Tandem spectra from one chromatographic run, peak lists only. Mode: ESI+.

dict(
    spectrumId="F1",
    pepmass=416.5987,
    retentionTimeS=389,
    mz=[113.1540, 177.1506, 253.1715, 333.3181, 333.8303, 357.3848, 360.3218, 360.8585, 369.3503, 408.6671],
    intensity=[3384, 3384, 3538, 6460, 5308, 4231, 3999, 3923, 10000, 3999]
)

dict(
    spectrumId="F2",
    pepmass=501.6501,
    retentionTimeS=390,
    mz=[157.1633, 160.1994, 167.0962, 228.2575, 237.2631, 245.2617, 279.3358, 344.8176, 347.3872, 394.4375],
    intensity=[5325, 5543, 5432, 6086, 4889, 10000, 5107, 4889, 4889, 5432]
)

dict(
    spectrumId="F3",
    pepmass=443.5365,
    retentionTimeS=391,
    mz=[115.1319, 158.1807, 177.1825, 224.2219, 239.2658, 377.4482, 407.4993, 415.4079, 441.4883, 441.9915],
    intensity=[4797, 3739, 4473, 4146, 3739, 4146, 3659, 3903, 10000, 6831]
)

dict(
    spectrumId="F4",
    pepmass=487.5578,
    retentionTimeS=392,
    mz=[133.1517, 165.1698, 184.8293, 239.2671, 339.4158, 365.3282, 412.9813, 425.3356, 485.5221, 486.0352],
    intensity=[3401, 2458, 2458, 10000, 2377, 2869, 2255, 2172, 3647, 2377]
)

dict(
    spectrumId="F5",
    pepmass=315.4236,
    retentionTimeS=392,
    mz=[99.1269, 107.1414, 115.0956, 119.1425, 121.1407, 171.2197, 191.2040, 233.2758, 249.2499, 313.3669],
    intensity=[7144, 6964, 9108, 10000, 10000, 7856, 7320, 7144, 7320, 8036]
)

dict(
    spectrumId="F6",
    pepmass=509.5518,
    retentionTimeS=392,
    mz=[163.1909, 189.1319, 199.2271, 205.2061, 298.3728, 321.3763, 359.3613, 372.3497, 493.5979, 507.5748],
    intensity=[5934, 5497, 6267, 4835, 4728, 5275, 5605, 4728, 5386, 10000]
)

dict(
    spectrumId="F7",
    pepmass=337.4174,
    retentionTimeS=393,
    mz=[134.0490, 153.1492, 242.2268, 263.2280, 267.7648, 287.2975, 290.7589, 291.2546, 291.3500, 335.3472],
    intensity=[4736, 6842, 7106, 5527, 8952, 5791, 6055, 5791, 5132, 10000]
)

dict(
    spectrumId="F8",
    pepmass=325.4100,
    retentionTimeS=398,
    mz=[95.1323, 145.0925, 205.1703, 223.2408, 233.2195, 248.2689, 284.8521, 293.0020, 323.3902, 323.8413],
    intensity=[8422, 7194, 7717, 8595, 9300, 7194, 7544, 7367, 8595, 10000]
)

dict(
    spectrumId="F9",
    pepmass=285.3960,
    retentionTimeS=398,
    mz=[97.1128, 152.1476, 165.2117, 196.1827, 208.9046, 244.9746, 283.2890],
    intensity=[2790, 7210, 8605, 7440, 10000, 8370, 6045]
)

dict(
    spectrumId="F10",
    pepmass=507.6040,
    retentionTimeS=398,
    mz=[144.1447, 239.1040, 249.2797, 253.2928, 281.9473, 301.3715, 351.3722, 421.4349, 505.2094, 505.5725],
    intensity=[8000, 7142, 7142, 7287, 7571, 7710, 6997, 9855, 7142, 10000]
)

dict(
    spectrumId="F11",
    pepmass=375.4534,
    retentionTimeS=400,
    mz=[140.1066, 191.1669, 192.9874, 195.2168, 227.1265, 294.2399, 299.2833, 333.3915, 336.8893, 359.2545],
    intensity=[8032, 7705, 6558, 9834, 6885, 8359, 8853, 10000, 7705, 7378]
)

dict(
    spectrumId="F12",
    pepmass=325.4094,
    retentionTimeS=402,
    mz=[133.1785, 169.0062, 169.1304, 217.2387, 242.2746, 243.2825, 249.1598, 263.3327, 269.3121, 306.3510],
    intensity=[10000, 9073, 7408, 6299, 8518, 7408, 6665, 6299, 7775, 7037]
)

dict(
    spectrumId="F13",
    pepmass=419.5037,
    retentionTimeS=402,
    mz=[189.2203, 211.1742, 251.7363, 270.2765, 276.8105, 294.3380, 329.8604, 380.4367, 380.9397, 417.9445],
    intensity=[6027, 6323, 8085, 6910, 10000, 6614, 8525, 7646, 7202, 6466]
)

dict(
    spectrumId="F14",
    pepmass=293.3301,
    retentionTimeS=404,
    mz=[125.8728, 132.1568, 155.1951, 169.0563, 213.1438, 231.1067, 243.3024, 274.2780, 276.3155, 291.2678],
    intensity=[3269, 7310, 10000, 6537, 8075, 7888, 10000, 5578, 6731, 4037]
)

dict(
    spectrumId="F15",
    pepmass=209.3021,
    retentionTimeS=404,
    mz=[97.9268, 107.1404, 131.0632, 135.1740, 169.1909, 170.1917, 180.2011, 192.8828],
    intensity=[7212, 7539, 5410, 8359, 7378, 6885, 10000, 2458]
)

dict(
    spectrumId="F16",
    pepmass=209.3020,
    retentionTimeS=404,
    mz=[107.1353, 109.1158, 111.1333, 131.0618, 153.1644, 156.8863, 169.1784, 194.8171],
    intensity=[8394, 7144, 5000, 6606, 10000, 8569, 7856, 3035]
)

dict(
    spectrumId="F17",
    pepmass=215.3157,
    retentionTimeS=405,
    mz=[95.1319, 143.1512, 156.0349, 172.1789, 179.0065, 183.1738, 194.1288, 199.1607, 211.1637, 213.1843],
    intensity=[10000, 4900, 5298, 5601, 4099, 3501, 5498, 6001, 5498, 5298]
)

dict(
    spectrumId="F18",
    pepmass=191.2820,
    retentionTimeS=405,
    mz=[88.7833, 134.1281, 151.0192, 157.0883, 184.7583],
    intensity=[10000, 2068, 3447, 6893, 7239]
)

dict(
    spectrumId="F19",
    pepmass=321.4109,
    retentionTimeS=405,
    mz=[139.1811, 229.2614, 279.3298, 283.3022, 296.3323, 301.3105, 303.1824, 319.2546, 319.2867, 319.3744],
    intensity=[3157, 2104, 2696, 2500, 2434, 2434, 2368, 2040, 2302, 10000]
)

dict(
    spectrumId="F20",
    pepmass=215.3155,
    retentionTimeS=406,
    mz=[111.0258, 139.1758, 144.1859, 150.1418, 172.0920, 199.1570, 212.2458, 213.1747, 213.2386],
    intensity=[8237, 7451, 8037, 9414, 10000, 6665, 7842, 9214, 7842]
)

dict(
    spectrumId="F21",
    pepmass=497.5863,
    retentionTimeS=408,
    mz=[390.4308, 406.4481, 406.9417, 423.9052, 440.5172, 487.5727, 490.7596, 495.5240, 495.5877, 495.8918],
    intensity=[7017, 6756, 6883, 6756, 6756, 7533, 8311, 6883, 10000, 8572]
)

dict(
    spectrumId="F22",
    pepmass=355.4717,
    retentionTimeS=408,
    mz=[111.1156, 169.9759, 199.2218, 211.1660, 243.2703, 253.2608, 266.2801, 333.0015, 353.2950, 353.4239],
    intensity=[6924, 8848, 6538, 6348, 8076, 6924, 7500, 7114, 10000, 7114]
)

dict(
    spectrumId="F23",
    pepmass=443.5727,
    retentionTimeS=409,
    mz=[133.1476, 157.0058, 162.1597, 166.8565, 254.7717, 277.7362, 397.4122, 405.4712, 415.4669, 429.5228],
    intensity=[7168, 10000, 9331, 8501, 7334, 7334, 8169, 9331, 7002, 8169]
)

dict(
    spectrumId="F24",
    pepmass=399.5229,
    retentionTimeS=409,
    mz=[278.1310, 290.8496, 355.8710, 357.3669, 364.4220, 365.3725, 383.1052, 385.2585, 385.4226, 390.4009],
    intensity=[7641, 9821, 9277, 8005, 8549, 10000, 6726, 7820, 9277, 8549]
)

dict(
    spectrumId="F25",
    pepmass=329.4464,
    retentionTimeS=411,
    mz=[93.1121, 111.1352, 121.0726, 144.0405, 249.2575, 289.2924, 307.3566, 311.8018, 313.3606, 327.3856],
    intensity=[4307, 6113, 5137, 4443, 6250, 4307, 5693, 5278, 7085, 10000]
)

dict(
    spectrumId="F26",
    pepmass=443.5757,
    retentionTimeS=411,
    mz=[113.0442, 121.0945, 146.1646, 151.0532, 184.0607, 203.1743, 254.2912, 347.7944, 352.3859, 361.7501],
    intensity=[8184, 9092, 9453, 9639, 8184, 8364, 8545, 9453, 8911, 10000]
)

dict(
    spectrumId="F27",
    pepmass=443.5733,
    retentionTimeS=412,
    mz=[125.1195, 141.0509, 165.1659, 187.1674, 254.2554, 282.3033, 299.3326, 330.7735, 366.8656, 383.3664],
    intensity=[10000, 8462, 9617, 9617, 8462, 8654, 8462, 8462, 9808, 8654]
)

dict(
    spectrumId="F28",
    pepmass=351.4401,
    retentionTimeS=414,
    mz=[122.1304, 149.1102, 205.9790, 236.9833, 275.3107, 302.7404, 307.3112, 311.3718, 348.9187, 349.3539],
    intensity=[4639, 5361, 4331, 4948, 5876, 4744, 4846, 5466, 4331, 10000]
)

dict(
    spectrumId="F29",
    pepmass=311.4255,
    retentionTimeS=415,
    mz=[113.0483, 121.1602, 131.0661, 135.1093, 164.0128, 166.9828, 256.1686, 259.2870, 291.2541, 309.3586],
    intensity=[3750, 4285, 3660, 4644, 3303, 4019, 4731, 4106, 4106, 10000]
)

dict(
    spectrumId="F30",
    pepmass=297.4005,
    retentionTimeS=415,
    mz=[143.1774, 147.1892, 151.1905, 161.2059, 169.8082, 193.9046, 210.8433, 236.1812, 255.7674, 274.1561],
    intensity=[10000, 8501, 6665, 4834, 4666, 4333, 6333, 2834, 7998, 4333]
)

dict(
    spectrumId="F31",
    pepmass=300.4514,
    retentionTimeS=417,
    mz=[95.1323, 105.0531, 105.1225, 118.0163, 145.1597, 176.0567, 201.2438, 236.2566, 265.7222, 267.2199],
    intensity=[7886, 8462, 10000, 6729, 9229, 9038, 9810, 9810, 7690, 6924]
)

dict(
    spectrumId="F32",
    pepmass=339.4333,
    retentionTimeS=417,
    mz=[198.1977, 199.2330, 223.2467, 230.2498, 235.1627, 293.3541, 297.3648, 298.3334, 336.9109, 337.3567],
    intensity=[7871, 7215, 8853, 10000, 7380, 6724, 7380, 6067, 6724, 7871]
)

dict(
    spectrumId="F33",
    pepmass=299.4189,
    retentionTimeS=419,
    mz=[131.1712, 151.1834, 196.1869, 227.1758, 231.0922, 286.3167],
    intensity=[6831, 6499, 6167, 7002, 2666, 10000]
)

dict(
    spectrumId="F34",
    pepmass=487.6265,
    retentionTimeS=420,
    mz=[167.1945, 171.1680, 173.1629, 238.3030, 287.2939, 348.4021, 351.4174, 448.9889, 473.5738, 486.0374],
    intensity=[3613, 4258, 3096, 3162, 3096, 4128, 10000, 3677, 3162, 4709]
)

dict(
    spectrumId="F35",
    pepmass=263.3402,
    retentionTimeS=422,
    mz=[164.0550, 221.1252, 241.2305, 242.2342, 261.2586, 261.2828, 261.3146],
    intensity=[2307, 2307, 2472, 1318, 10000, 2747, 2142]
)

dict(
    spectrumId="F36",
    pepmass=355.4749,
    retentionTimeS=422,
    mz=[95.0804, 97.1113, 113.1322, 113.1470, 125.1547, 186.1396, 239.1219, 278.2623, 340.3888, 351.9416],
    intensity=[10000, 6494, 5845, 5586, 5195, 6235, 6362, 6104, 5845, 6362]
)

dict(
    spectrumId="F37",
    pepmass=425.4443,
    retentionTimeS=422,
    mz=[108.8716, 175.1995, 259.2339, 276.0887, 277.3368, 285.3250, 292.3434, 295.3608, 338.3575, 369.3339],
    intensity=[7962, 8164, 7962, 9386, 9184, 7348, 9797, 8164, 8367, 10000]
)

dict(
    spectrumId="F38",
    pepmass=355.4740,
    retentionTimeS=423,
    mz=[188.1567, 241.2931, 242.7514, 254.7381, 279.3386, 281.3215, 285.3312, 327.3984, 336.8211, 353.4311],
    intensity=[6836, 5947, 7344, 7217, 7593, 5698, 5698, 5825, 7090, 10000]
)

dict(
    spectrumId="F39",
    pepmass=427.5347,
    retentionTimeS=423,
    mz=[149.0676, 171.1867, 285.2001, 303.3475, 339.4158, 371.4323, 385.3597, 394.8900, 418.9561, 425.1628],
    intensity=[8434, 9607, 8235, 7648, 8041, 8235, 10000, 9806, 8827, 8628]
)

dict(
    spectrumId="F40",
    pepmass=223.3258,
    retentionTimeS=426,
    mz=[116.0536, 121.1643, 144.0309, 185.1452, 209.1913],
    intensity=[6665, 7085, 3750, 5415, 10000]
)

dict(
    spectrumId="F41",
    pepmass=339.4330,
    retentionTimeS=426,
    mz=[113.0798, 131.0636, 187.0702, 191.0986, 197.2497, 279.2954, 294.8547, 297.3239, 303.2940, 337.2719],
    intensity=[8335, 7407, 8335, 7222, 7593, 8149, 10000, 8702, 7593, 9258]
)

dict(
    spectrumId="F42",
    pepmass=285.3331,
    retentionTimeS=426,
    mz=[107.1409, 115.1100, 126.1614, 165.1844, 233.2809, 243.1841, 245.1371, 281.2529, 283.2960, 283.3396],
    intensity=[5292, 8040, 10000, 9409, 2744, 9216, 8824, 7256, 7648, 10000]
)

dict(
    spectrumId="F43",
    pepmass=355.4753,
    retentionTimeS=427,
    mz=[105.1259, 119.1446, 131.0618, 237.1063, 285.3174, 286.3201, 298.3074, 307.0641, 334.1780, 353.3539],
    intensity=[10000, 8086, 6807, 8511, 6807, 5532, 9575, 7661, 5532, 6807]
)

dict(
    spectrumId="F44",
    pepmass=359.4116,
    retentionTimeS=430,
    mz=[177.1943, 207.1298, 241.0352, 252.2006, 317.3178, 319.3239, 337.7758, 340.2784, 341.3916, 357.2687],
    intensity=[6668, 6230, 6086, 7102, 6230, 7973, 7246, 8406, 10000, 8551]
)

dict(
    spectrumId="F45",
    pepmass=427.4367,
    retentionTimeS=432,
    mz=[117.0795, 142.9387, 173.1900, 217.1659, 288.2191, 311.7246, 319.1777, 385.1521, 386.1509, 404.1818],
    intensity=[7392, 7392, 8980, 8980, 7392, 7536, 7967, 8980, 10000, 8261]
)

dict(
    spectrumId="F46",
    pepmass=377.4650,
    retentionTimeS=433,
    mz=[167.0732, 195.1193, 201.1294, 232.0716, 251.1255, 266.0179, 338.1538, 344.1959, 351.1598, 367.2235],
    intensity=[6905, 10000, 7324, 5776, 5916, 6201, 8028, 6341, 6341, 6201]
)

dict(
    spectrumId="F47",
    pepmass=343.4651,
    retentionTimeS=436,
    mz=[97.0665, 107.0950, 180.0388, 197.1146, 225.1823, 251.2347, 253.2460, 325.2672, 326.2757, 334.1959],
    intensity=[5640, 5000, 5957, 5532, 6064, 10000, 5957, 9575, 4893, 5747]
)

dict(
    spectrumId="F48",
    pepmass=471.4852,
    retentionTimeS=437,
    mz=[122.9875, 142.9388, 161.0950, 283.1662, 304.6880, 325.1333, 372.6909, 375.6738, 469.2574, 469.3329],
    intensity=[8459, 10000, 7538, 7692, 7078, 7078, 9847, 8306, 9847, 7538]
)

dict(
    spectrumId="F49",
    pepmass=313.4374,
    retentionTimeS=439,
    mz=[95.0836, 123.1179, 130.0799, 171.9315, 199.2194, 202.1848, 237.2794, 239.2335, 266.1757, 311.2525],
    intensity=[7638, 7638, 7275, 9274, 8180, 7091, 8364, 8911, 6728, 10000]
)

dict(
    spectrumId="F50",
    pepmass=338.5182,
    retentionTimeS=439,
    mz=[95.0836, 100.0796, 111.1150, 127.1442, 226.2240, 252.2385, 283.1833, 299.2220, 304.3065, 336.2928],
    intensity=[8388, 7904, 6450, 7096, 10000, 6612, 8388, 9033, 6775, 6612]
)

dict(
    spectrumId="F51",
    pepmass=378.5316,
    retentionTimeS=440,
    mz=[88.9988, 122.0560, 219.0099, 325.2268, 326.0275, 350.3833, 350.7596, 357.1910, 357.7628, 363.8326],
    intensity=[3932, 4045, 5617, 4045, 5505, 5282, 10000, 4718, 4045, 5392]
)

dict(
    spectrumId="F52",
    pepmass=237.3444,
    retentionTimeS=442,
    mz=[107.0832, 111.1212, 113.0974, 137.1261, 153.1692, 156.8978, 167.1387, 177.1600, 185.1401, 219.2088],
    intensity=[6051, 6670, 5927, 6175, 7530, 6546, 6299, 7657, 6914, 10000]
)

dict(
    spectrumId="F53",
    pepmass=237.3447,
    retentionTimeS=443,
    mz=[95.0836, 109.0961, 135.0418, 135.1134, 177.1601, 189.0703, 199.0621, 209.1155, 219.2074, 235.0137],
    intensity=[4940, 5187, 4444, 6175, 4692, 6914, 4324, 4324, 10000, 4324]
)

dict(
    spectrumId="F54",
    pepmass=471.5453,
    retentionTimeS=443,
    mz=[133.0846, 177.1124, 195.1217, 203.0402, 213.1197, 242.2563, 371.3213, 391.3427, 392.3439, 469.3377],
    intensity=[3308, 1328, 1730, 1478, 1454, 1328, 1354, 10000, 3284, 2280]
)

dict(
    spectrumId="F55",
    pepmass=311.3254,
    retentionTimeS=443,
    mz=[106.0706, 107.0483, 135.0422, 160.1370, 161.0988, 193.1606, 293.2051, 294.1535, 295.1743, 309.1270],
    intensity=[6486, 5539, 6486, 7028, 6215, 5809, 5809, 5674, 5539, 10000]
)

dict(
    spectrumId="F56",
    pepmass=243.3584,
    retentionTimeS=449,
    mz=[97.1026, 99.0791, 103.0738, 124.0982, 139.1118, 170.1053, 178.1657, 223.1969, 224.1404, 227.1803],
    intensity=[8246, 7720, 7546, 9126, 10000, 7720, 7899, 7546, 8952, 8773]
)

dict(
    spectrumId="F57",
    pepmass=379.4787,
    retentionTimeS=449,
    mz=[96.0896, 109.1005, 197.0884, 205.1870, 237.1513, 250.0822, 281.1786, 299.1623, 328.1373, 370.7052],
    intensity=[7630, 7630, 7801, 9153, 8982, 8982, 8306, 10000, 7801, 7964]
)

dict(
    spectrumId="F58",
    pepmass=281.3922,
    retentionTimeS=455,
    mz=[95.0860, 149.0389, 165.1263, 179.1527, 184.8758, 221.2369, 225.1698, 225.2223, 243.2279, 245.2253],
    intensity=[3650, 3870, 3650, 3723, 4014, 4526, 4160, 4817, 10000, 5181]
)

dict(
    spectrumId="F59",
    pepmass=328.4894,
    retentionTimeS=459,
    mz=[95.0823, 97.8711, 140.1468, 271.1509, 275.0573, 283.7345, 310.3080, 311.2900, 326.2748, 326.3495],
    intensity=[3884, 4133, 2810, 3389, 2644, 3389, 3223, 3223, 10000, 4875]
)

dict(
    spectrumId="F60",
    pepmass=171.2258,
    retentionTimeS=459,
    mz=[107.8843, 136.1199, 149.9709],
    intensity=[10000, 8679, 5473]
)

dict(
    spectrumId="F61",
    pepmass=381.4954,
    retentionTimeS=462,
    mz=[100.0800, 113.0217, 152.9803, 275.3274, 307.1850, 336.9074, 350.8953, 356.2794, 379.2168, 379.2803],
    intensity=[3846, 5042, 4271, 3759, 4445, 4445, 4271, 4101, 3674, 10000]
)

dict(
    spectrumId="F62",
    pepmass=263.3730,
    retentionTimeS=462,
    mz=[133.0955, 137.0941, 139.0369, 147.1139, 165.1619, 213.1728, 245.2205, 246.2285, 260.0252, 261.1297],
    intensity=[4101, 4699, 4500, 4199, 5700, 3499, 5998, 6498, 5200, 10000]
)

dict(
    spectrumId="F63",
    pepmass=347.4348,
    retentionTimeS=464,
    mz=[179.1737, 183.0968, 239.2426, 307.1909, 327.2873, 333.1411, 345.0763, 345.1634, 345.2078, 345.2437],
    intensity=[5413, 5884, 4824, 4824, 7764, 4942, 5413, 4590, 5413, 10000]
)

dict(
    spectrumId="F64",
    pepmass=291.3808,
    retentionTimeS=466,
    mz=[140.1037, 160.1305, 165.1205, 197.1216, 202.1454, 229.9172, 257.2204, 289.1209, 289.1548, 289.2935],
    intensity=[10000, 9531, 7344, 6875, 6719, 7656, 6562, 7656, 6875, 7500]
)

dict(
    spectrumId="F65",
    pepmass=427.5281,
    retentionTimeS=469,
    mz=[91.0537, 132.0866, 161.1306, 175.1499, 199.1403, 360.2920, 393.2130, 409.3592, 411.3605, 425.2889],
    intensity=[8643, 6080, 7969, 5942, 7969, 5808, 7022, 8509, 6348, 10000]
)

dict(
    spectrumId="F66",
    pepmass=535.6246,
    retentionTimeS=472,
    mz=[135.0411, 186.1451, 209.0426, 303.8748, 313.2698, 379.3375, 434.3379, 492.3447, 532.3256, 533.3455],
    intensity=[6360, 6158, 5656, 5453, 6969, 5251, 5251, 6158, 10000, 10000]
)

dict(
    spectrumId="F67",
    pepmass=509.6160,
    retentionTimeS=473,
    mz=[125.1324, 239.2370, 257.2464, 367.2474, 427.3383, 428.3304, 493.4227, 506.3469, 507.3293, 507.4320],
    intensity=[2565, 10000, 7304, 2797, 2468, 2730, 3323, 2565, 6446, 1809]
)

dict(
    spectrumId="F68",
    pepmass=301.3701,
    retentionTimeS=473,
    mz=[105.0684, 142.1310, 161.0920, 186.1533, 240.2379, 257.1083, 257.2418, 258.2515, 259.2529, 276.2603],
    intensity=[4456, 4553, 3961, 3763, 6239, 3663, 10000, 7526, 8617, 4257]
)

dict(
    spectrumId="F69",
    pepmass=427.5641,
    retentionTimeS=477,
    mz=[200.1491, 205.1256, 223.9154, 258.1429, 311.3112, 390.9465, 410.3087, 411.3614, 425.2986, 425.3342],
    intensity=[4731, 6776, 4516, 4731, 6019, 6019, 4731, 4731, 10000, 6128]
)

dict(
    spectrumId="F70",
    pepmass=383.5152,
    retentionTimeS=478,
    mz=[177.1773, 194.9303, 284.3008, 329.2127, 338.3383, 339.3436, 348.3689, 374.8814, 381.2989, 381.3363],
    intensity=[3376, 3636, 3376, 3181, 8698, 3636, 3245, 3376, 10000, 3701]
)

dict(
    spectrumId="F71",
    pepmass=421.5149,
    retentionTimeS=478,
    mz=[150.9306, 152.9811, 259.1279, 266.2095, 283.1076, 341.0764, 370.3914, 375.3092, 405.3412, 419.3146],
    intensity=[10000, 9036, 10000, 9807, 8650, 7305, 8650, 8457, 9422, 8650]
)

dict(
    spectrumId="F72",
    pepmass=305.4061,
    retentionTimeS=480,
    mz=[167.1069, 254.1684, 265.2498, 303.1893],
    intensity=[10000, 3816, 2545, 6906]
)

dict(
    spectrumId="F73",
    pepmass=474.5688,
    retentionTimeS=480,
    mz=[107.0662, 211.0813, 221.1607, 351.2014, 450.6945, 463.3208, 471.3800, 471.8424, 472.3179, 472.3638],
    intensity=[3983, 4690, 4956, 4956, 3806, 4071, 8055, 4248, 4248, 10000]
)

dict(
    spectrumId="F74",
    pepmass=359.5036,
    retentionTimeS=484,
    mz=[95.0882, 111.1119, 249.2560, 267.2645, 268.2740, 285.2776, 299.6726, 341.3033, 342.3062, 343.3134],
    intensity=[1666, 1394, 2103, 4426, 2595, 3088, 1503, 10000, 2815, 2240]
)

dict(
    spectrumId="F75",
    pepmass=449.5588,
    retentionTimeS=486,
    mz=[193.0943, 210.0287, 276.2748, 289.1039, 290.2147, 381.2993, 386.2260, 402.3453, 447.2399, 447.3060],
    intensity=[3113, 3575, 2516, 3113, 2848, 10000, 3443, 2980, 3113, 4436]
)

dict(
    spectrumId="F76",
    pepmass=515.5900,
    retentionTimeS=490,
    mz=[131.0871, 234.1541, 247.1735, 273.1021, 313.2816, 323.2168, 437.3335, 453.2432, 455.3467, 513.3602],
    intensity=[8136, 7470, 8535, 7071, 7204, 7204, 9734, 8136, 10000, 9068]
)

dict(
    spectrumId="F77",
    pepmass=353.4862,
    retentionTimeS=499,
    mz=[135.1182, 155.1458, 207.1723, 213.9747, 243.0520, 295.2797, 307.2625, 309.2486, 313.2926, 331.3008],
    intensity=[1962, 2038, 1923, 2462, 1962, 2732, 2232, 2038, 7501, 10000]
)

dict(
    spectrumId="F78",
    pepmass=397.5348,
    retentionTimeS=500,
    mz=[135.1159, 165.1180, 302.9234, 339.8821, 345.9063, 357.1351, 359.2892, 374.1797, 395.1974, 395.2686],
    intensity=[10000, 8519, 7222, 6665, 8330, 8146, 6665, 9259, 7222, 7222]
)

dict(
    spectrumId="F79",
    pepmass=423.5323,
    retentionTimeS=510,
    mz=[109.8503, 173.1322, 229.1888, 239.1049, 286.9712, 300.3745, 341.1947, 343.1934, 379.2021, 421.8397],
    intensity=[10000, 6774, 6774, 6935, 9521, 7422, 9035, 7743, 6774, 7422]
)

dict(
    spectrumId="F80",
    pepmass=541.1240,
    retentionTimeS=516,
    mz=[361.1048, 373.2135, 406.9518, 411.3348, 463.3967, 483.6877, 510.3471, 510.8562, 511.3506, 539.3863],
    intensity=[859, 876, 841, 859, 1216, 1682, 5420, 1360, 2147, 10000]
)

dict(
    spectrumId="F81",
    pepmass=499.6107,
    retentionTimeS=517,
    mz=[209.1148, 232.1333, 243.1443, 373.2148, 488.3514, 489.3869, 496.8188, 497.3648, 497.8177, 497.8754],
    intensity=[3869, 4435, 3869, 4111, 4598, 5402, 10000, 5082, 8065, 4193]
)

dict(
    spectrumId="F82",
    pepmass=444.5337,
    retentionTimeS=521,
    mz=[128.9492, 155.0830, 221.1379, 296.2317, 310.0082, 313.3066, 348.3531, 361.2343, 433.8392, 442.3226],
    intensity=[6074, 5477, 10000, 6074, 5716, 5835, 6665, 5477, 6193, 5596]
)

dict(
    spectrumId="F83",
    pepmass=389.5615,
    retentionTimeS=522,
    mz=[97.0954, 149.0223, 155.1749, 167.0345, 197.2233, 279.1513, 313.3076, 343.7881, 370.2096, 387.7559],
    intensity=[1108, 10000, 1063, 3118, 1063, 1779, 1848, 1201, 1247, 1247]
)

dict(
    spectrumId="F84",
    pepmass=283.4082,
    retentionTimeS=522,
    mz=[100.0845, 136.1249, 138.1334, 149.1336, 167.1376, 210.2266, 219.2059, 235.1103, 281.1270, 281.1970],
    intensity=[2573, 2871, 2722, 4407, 2524, 2079, 10000, 2278, 1782, 1832]
)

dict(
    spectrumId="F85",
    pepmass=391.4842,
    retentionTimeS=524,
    mz=[145.1014, 147.1145, 149.0214, 150.0281, 172.1339, 197.2208, 279.1578, 306.9666, 389.0889, 389.2538],
    intensity=[1619, 1583, 10000, 1870, 1763, 1547, 1942, 1763, 1511, 1547]
)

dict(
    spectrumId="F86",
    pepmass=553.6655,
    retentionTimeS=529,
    mz=[127.1232, 143.1098, 253.2156, 437.3273, 469.3424, 542.3994, 548.9299, 550.8990, 551.3618, 551.9047],
    intensity=[2408, 2617, 2303, 2513, 2408, 2983, 2460, 3089, 10000, 5289]
)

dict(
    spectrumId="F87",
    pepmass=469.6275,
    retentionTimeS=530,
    mz=[128.9491, 185.8849, 213.1453, 218.1976, 243.1228, 259.0783, 355.4037, 405.2767, 467.2404, 467.2639],
    intensity=[9788, 10000, 8541, 7918, 8333, 8541, 7918, 8753, 8753, 9372]
)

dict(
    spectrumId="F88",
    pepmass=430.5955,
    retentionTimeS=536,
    mz=[87.0454, 129.0712, 134.1062, 143.1718, 147.1136, 226.9491, 321.1315, 387.9294, 428.3703, 428.4902],
    intensity=[6976, 6508, 5463, 5695, 10000, 8138, 7089, 6744, 5695, 5695]
)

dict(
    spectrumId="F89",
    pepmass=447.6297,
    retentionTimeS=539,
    mz=[107.9679, 117.0886, 175.1319, 240.1358, 255.2661, 313.3079, 381.3287, 404.9217, 428.2265, 445.2388],
    intensity=[4375, 3928, 3840, 3928, 10000, 6963, 3840, 4106, 5088, 3840]
)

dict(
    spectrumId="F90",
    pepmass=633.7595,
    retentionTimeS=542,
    mz=[247.1581, 558.5730, 563.0018, 609.8973, 620.6222, 630.3760, 630.8937, 631.3991, 631.4584, 631.5306],
    intensity=[7394, 10000, 7530, 6847, 9034, 7394, 6983, 6847, 8352, 6983]
)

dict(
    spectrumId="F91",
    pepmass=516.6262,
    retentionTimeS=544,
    mz=[135.0092, 228.2307, 261.1423, 268.2642, 270.9826, 314.9999, 381.2847, 393.3968, 513.8918, 514.4722],
    intensity=[10000, 5814, 5931, 5697, 8719, 5117, 6278, 5000, 5117, 7672]
)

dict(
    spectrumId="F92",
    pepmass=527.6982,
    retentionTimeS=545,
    mz=[125.1324, 261.1519, 282.1902, 329.1906, 365.0267, 410.4050, 463.7906, 511.7694, 525.2894, 525.8416],
    intensity=[7077, 5167, 5056, 5167, 4944, 4830, 5504, 6292, 10000, 5056]
)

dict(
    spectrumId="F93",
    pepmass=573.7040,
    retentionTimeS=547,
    mz=[117.0885, 265.1739, 317.1686, 441.3072, 505.3975, 538.4009, 571.0895, 571.1608, 571.3177, 571.7173],
    intensity=[4249, 3400, 10000, 2746, 3466, 3203, 3007, 4054, 2877, 3138]
)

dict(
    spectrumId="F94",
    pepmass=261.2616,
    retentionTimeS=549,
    mz=[92.0593, 135.0020, 161.1024, 161.1504, 216.0987, 226.0475, 237.8837, 259.0468, 259.0825, 259.1621],
    intensity=[10000, 7293, 7500, 8957, 6457, 7707, 5418, 8543, 9582, 7500]
)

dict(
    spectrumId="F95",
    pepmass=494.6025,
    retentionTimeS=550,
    mz=[93.0600, 135.0072, 299.9139, 299.9966, 311.2317, 314.9990, 362.9262, 421.1389, 471.9752, 492.2373],
    intensity=[6408, 9372, 6563, 7657, 6408, 6408, 8123, 7188, 10000, 6408]
)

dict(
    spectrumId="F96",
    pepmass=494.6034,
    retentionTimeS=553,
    mz=[147.0786, 226.9541, 305.3379, 309.2060, 359.0286, 382.9598, 447.2107, 460.3331, 463.2792, 486.3438],
    intensity=[9655, 7586, 7414, 7931, 7586, 7414, 7586, 7759, 8276, 10000]
)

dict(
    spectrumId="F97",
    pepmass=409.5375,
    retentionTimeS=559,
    mz=[171.1970, 271.0690, 300.0349, 305.0750, 307.0003, 341.1307, 359.3531, 361.7035, 389.2053, 407.3347],
    intensity=[3917, 3505, 4847, 3815, 4022, 4434, 4125, 4949, 4434, 10000]
)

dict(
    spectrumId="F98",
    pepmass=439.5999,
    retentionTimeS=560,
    mz=[152.0210, 158.0696, 217.0013, 273.0812, 301.8407, 372.0721, 395.0499, 406.3596, 437.3338, 437.3917],
    intensity=[4738, 4525, 5368, 4525, 5472, 3895, 3895, 5052, 3895, 10000]
)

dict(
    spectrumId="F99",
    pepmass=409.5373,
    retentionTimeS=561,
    mz=[136.0290, 137.8874, 142.9761, 271.1289, 294.9333, 329.6789, 331.3539, 342.2879, 387.3877, 407.4475],
    intensity=[9034, 7418, 8390, 10000, 9356, 8229, 7579, 8229, 7579, 7740]
)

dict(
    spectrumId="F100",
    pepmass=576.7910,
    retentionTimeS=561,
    mz=[133.1020, 135.0277, 356.0192, 359.0897, 379.0630, 438.2096, 538.3981, 548.4832, 573.9716, 574.9875],
    intensity=[6453, 9031, 7099, 8229, 7260, 10000, 7260, 6615, 7422, 7422]
)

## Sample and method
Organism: Homo sapiens
MS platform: maXis
Extract: ethanol-water (1:1)
Material: skin swab
Clinical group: healthy
Method: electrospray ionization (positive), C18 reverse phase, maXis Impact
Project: 3D molecular analysis of skin surface -man -Woman. MS/MS Data
